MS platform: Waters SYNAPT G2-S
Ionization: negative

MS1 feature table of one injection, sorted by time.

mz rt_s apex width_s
305.016 350 6.0e2 16
340.124 350 5.3e2 5
379.177 350 5.1e2 25
677.304 350 5.0e2 4
361.188 350 4.1e2 6
555.122 350 3.3e2 19
432.225 351 3.6e3 5
419.230 351 3.2e3 8
179.107 351 1.6e3 4
367.177 351 1.4e3 8
401.147 351 9.7e2 6
225.114 351 9.6e2 6
181.054 351 7.6e2 15
332.153 351 6.5e2 11
337.003 351 4.3e2 12
461.240 351 3.7e2 21
309.134 351 3.0e2 11
275.093 352 4.2e3 4
404.176 352 2.2e3 12
477.142 352 2.0e3 6
503.085 352 1.3e3 5
275.006 352 1.2e3 13
486.182 352 1.1e3 6
431.231 352 9.7e2 13
265.145 352 6.9e2 11
253.145 352 6.4e2 18
343.135 352 5.4e2 7
554.108 352 4.6e2 15
352.016 352 3.8e2 11
285.080 353 3.0e3 9
239.069 353 1.8e3 5
441.181 353 1.8e3 5
417.214 353 1.3e3 6
431.228 353 1.2e3 11
157.124 353 1.1e3 5
475.089 353 1.0e3 5
284.036 353 9.8e2 5
427.198 353 9.6e2 11
379.086 353 9.2e2 10
343.045 353 8.0e2 6
